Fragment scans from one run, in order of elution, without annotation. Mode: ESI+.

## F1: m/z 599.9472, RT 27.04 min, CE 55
91.5957(932)
199.3941(841)
340.8952(883)
543.1562(999)

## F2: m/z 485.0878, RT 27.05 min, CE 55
55.9795(734)
69.8594(749)
82.7137(781)
83.7644(784)
156.4103(999)
244.3609(781)
409.3453(760)

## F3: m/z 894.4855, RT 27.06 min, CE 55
65.2923(682)
70.4206(705)
72.3826(791)
86.2971(790)
104.6918(897)
141.2910(742)
156.1222(725)
166.7045(773)
224.1061(909)
364.6936(999)

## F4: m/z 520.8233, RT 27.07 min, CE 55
54.2784(777)
61.7784(718)
62.7416(999)
91.0239(847)
142.0992(979)
301.3905(941)
509.8247(946)

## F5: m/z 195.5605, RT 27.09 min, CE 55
56.5380(667)
62.7425(753)
67.1428(795)
69.2154(807)
86.4357(780)
96.6768(826)
186.4086(999)

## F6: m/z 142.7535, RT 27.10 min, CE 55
52.2769(824)
54.1231(609)
66.1894(759)
67.7274(699)
68.9679(881)
69.0844(724)
79.5570(838)
81.6234(823)
103.8972(999)

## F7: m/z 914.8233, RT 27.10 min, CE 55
178.8217(850)
196.0738(794)
205.7794(958)
266.9947(887)
276.7151(856)
610.1567(999)
619.4422(990)
733.5698(999)
747.3675(918)
823.1725(976)

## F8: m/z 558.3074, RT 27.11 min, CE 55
64.0966(978)
79.0740(852)
83.9118(940)
145.9113(915)
146.1196(999)
253.8914(961)
395.8188(983)
467.8695(879)
548.6252(966)

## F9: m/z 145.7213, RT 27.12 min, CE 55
59.6063(905)
64.8106(924)
73.3108(999)

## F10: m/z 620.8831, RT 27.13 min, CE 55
50.2165(657)
52.5899(615)
63.4114(685)
78.6011(673)
109.6269(999)
117.9016(790)
200.1815(740)
205.7800(879)

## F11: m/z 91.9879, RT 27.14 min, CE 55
74.6917(999)
83.6839(784)

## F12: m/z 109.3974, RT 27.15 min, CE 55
61.1396(914)
61.1881(924)
77.5751(891)
92.3951(886)
105.5974(999)

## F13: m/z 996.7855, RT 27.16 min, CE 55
92.0632(617)
289.1475(643)
447.3473(732)
589.4288(751)
589.5215(851)
690.8588(999)

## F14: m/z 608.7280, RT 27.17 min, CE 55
56.3483(738)
66.2867(777)
86.5756(794)
296.2953(999)
306.5850(868)
381.3349(902)

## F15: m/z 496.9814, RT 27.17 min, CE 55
52.0554(658)
213.1454(761)
215.7870(800)
478.4400(999)

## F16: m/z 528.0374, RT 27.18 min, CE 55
109.9887(837)
121.1565(891)
167.0152(957)
517.9794(999)

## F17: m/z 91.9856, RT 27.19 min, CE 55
51.9987(952)
70.5376(999)

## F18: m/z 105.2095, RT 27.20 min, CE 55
59.2462(785)
59.7239(772)
80.1149(834)
85.5492(961)
91.0098(999)

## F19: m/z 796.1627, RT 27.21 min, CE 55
68.7442(747)
69.2649(814)
73.2793(793)
74.4130(764)
85.4655(984)
128.4783(835)
234.6936(897)
768.1012(999)

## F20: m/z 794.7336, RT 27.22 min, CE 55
72.9188(708)
240.0237(804)
293.7919(866)
348.8712(848)
428.7030(905)
521.9122(924)
736.8243(999)

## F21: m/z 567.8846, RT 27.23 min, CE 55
78.4855(839)
89.0294(853)
95.5210(848)
98.8321(852)
113.4174(931)
151.3283(851)
156.7138(878)
191.1903(999)
244.4430(923)
300.9799(974)

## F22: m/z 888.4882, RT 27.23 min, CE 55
63.6567(724)
71.2163(746)
88.2640(967)
104.0895(825)
105.3849(724)
127.5092(849)
262.9501(999)
322.6855(889)

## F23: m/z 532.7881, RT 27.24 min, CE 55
91.0075(759)
152.1847(855)
193.2069(999)
277.2140(939)

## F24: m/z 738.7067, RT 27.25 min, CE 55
60.9419(920)
61.9722(956)
84.1411(882)
151.6711(999)
221.4241(910)

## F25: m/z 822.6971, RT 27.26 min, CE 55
93.8044(868)
113.7076(863)
137.3198(999)
149.5570(984)
164.4443(934)
177.2704(862)
232.5530(942)
253.6799(859)
394.6604(965)
531.2979(989)

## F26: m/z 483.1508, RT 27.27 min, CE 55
79.3679(919)
85.4103(959)
124.8449(968)
126.5331(999)
446.6549(962)

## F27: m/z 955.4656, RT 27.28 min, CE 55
83.0103(970)
85.0834(969)
579.1648(999)
703.3489(998)

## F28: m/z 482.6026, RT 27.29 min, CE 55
73.0230(939)
77.8933(781)
78.9149(884)
79.0259(896)
83.0056(958)
445.4042(999)

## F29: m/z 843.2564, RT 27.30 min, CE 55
73.0015(697)
153.9201(839)
174.9600(923)
248.7996(832)
482.3949(834)
758.2829(863)
839.8565(999)

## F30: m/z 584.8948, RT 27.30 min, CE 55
60.7653(731)
66.7552(727)
76.9718(725)
90.2967(826)
92.3126(735)
94.5628(745)
127.7538(761)
178.2841(899)
223.7521(739)
470.0569(999)

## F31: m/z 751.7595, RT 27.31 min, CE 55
64.7304(756)
94.0387(999)
107.6558(773)
314.0386(780)
433.1579(944)

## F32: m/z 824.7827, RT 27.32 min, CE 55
70.1406(801)
83.4251(999)
135.4088(894)
160.6445(885)
184.7943(995)
745.6860(959)

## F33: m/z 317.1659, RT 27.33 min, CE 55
51.5439(677)
55.3291(841)
59.7045(822)
62.0138(999)
71.3763(770)
98.4095(757)
100.3049(754)
108.6049(785)
186.5546(832)
249.7179(927)

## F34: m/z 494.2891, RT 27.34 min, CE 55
54.3554(803)
76.6353(838)
90.4948(716)
114.2310(902)
145.5154(786)
155.7777(899)
159.5007(805)
209.6642(873)
406.5594(999)
414.6846(895)

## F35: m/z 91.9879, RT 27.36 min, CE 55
50.3132(679)
65.8043(933)
68.8129(999)
69.6826(868)
83.2168(715)
83.8612(876)

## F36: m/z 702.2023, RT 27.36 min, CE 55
54.0420(608)
74.0424(651)
83.1152(704)
152.9483(743)
205.7878(792)
537.5153(999)

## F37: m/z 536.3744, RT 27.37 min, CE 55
111.0848(999)
113.9842(966)
151.0322(869)
151.0569(865)
221.7468(896)
344.1956(984)

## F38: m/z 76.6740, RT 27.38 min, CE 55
51.9742(830)
64.1522(841)
66.6694(999)

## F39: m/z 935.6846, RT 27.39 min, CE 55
98.9425(844)
111.0853(937)
155.9720(807)
169.0150(798)
230.1599(999)
244.2258(855)
270.1702(948)
350.2115(886)
379.1961(848)
578.9338(889)

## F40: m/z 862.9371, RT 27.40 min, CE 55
318.0385(999)
400.9750(879)
407.0463(952)
594.5030(974)

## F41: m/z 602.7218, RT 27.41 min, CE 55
149.8701(780)
205.8183(801)
337.1136(888)
344.3442(999)
387.8660(936)
391.3482(949)
402.0424(882)

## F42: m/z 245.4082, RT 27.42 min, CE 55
54.3483(801)
62.1151(799)
67.3238(769)
75.8939(808)
87.5158(999)
88.9233(968)
98.6607(971)
128.6447(956)
181.3885(876)

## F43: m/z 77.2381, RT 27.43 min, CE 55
53.1544(870)
60.4560(999)
62.4587(910)

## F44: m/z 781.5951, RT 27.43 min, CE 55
62.9849(739)
67.9916(634)
170.8160(999)
284.1762(674)

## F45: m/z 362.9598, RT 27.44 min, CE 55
51.3887(816)
53.3249(819)
60.2852(972)
84.7394(981)
111.8380(999)

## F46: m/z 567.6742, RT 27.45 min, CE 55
61.0336(753)
91.9867(880)
174.9897(915)
296.2662(913)
438.8531(999)

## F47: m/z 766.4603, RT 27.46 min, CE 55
100.8829(794)
127.9921(999)
205.1787(785)
543.5443(917)

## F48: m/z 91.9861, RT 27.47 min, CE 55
50.1923(673)
52.8171(710)
55.9036(663)
70.5352(827)
77.5328(933)
83.6992(999)

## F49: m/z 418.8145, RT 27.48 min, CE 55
50.2249(671)
51.0514(758)
58.6287(767)
70.6498(958)
225.3827(931)
315.7235(999)
326.0842(989)

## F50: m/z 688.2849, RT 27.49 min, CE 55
60.9179(595)
84.9869(622)
394.3417(689)
410.6866(999)

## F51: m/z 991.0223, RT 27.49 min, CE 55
242.0643(905)
342.1165(816)
402.0758(997)
443.6536(963)
483.0025(950)
515.3438(999)
660.7000(904)
972.3721(918)

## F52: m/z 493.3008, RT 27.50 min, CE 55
65.8164(696)
122.9724(771)
137.0385(708)
152.7613(793)
158.6274(694)
161.5260(769)
194.7440(879)
398.6622(792)
431.5739(999)
431.6319(793)

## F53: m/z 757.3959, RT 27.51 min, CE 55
55.0692(702)
80.1034(708)
142.1052(789)
179.9848(849)
218.8974(904)
246.7627(939)
302.6688(999)
557.8455(894)

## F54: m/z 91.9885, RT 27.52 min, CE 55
51.5517(859)
55.7173(833)
73.5687(867)
78.5093(961)
90.0794(999)

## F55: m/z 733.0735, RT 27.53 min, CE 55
73.8894(710)
117.9449(918)
171.0074(849)
456.1517(999)
700.4055(845)

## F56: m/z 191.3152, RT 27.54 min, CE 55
54.1496(737)
54.4056(760)
56.4021(776)
62.8161(796)
66.6473(822)
71.3499(780)
80.0939(849)
120.2157(882)
124.3586(999)

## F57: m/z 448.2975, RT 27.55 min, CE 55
51.3077(730)
52.4469(766)
57.2423(947)
71.6902(790)
91.8139(919)
97.0151(833)
117.5066(999)
432.4807(885)

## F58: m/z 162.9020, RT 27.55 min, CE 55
57.0606(778)
77.5412(685)
84.7030(672)
105.0233(828)
105.3243(631)
108.2835(717)
121.3344(999)
127.5344(802)
134.7467(742)
148.5488(779)

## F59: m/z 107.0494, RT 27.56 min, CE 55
60.0703(846)
65.1164(941)
67.2862(956)
71.9171(919)
76.7902(843)
80.8591(999)
83.6487(952)
101.6873(898)
104.1977(942)
104.8184(904)

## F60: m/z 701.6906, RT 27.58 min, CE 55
59.9650(755)
255.8004(999)
339.6736(921)
340.0500(970)
365.9989(963)

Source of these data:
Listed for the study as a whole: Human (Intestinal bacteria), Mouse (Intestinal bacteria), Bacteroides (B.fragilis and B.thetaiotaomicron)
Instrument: Thermo Q-Exactive HF
Treatment: 13C-labelled inulin tracer
Time: 24 h
Material: culture medium supernatant
Method: Fmoc-derivatization-LC-HRMS
Title: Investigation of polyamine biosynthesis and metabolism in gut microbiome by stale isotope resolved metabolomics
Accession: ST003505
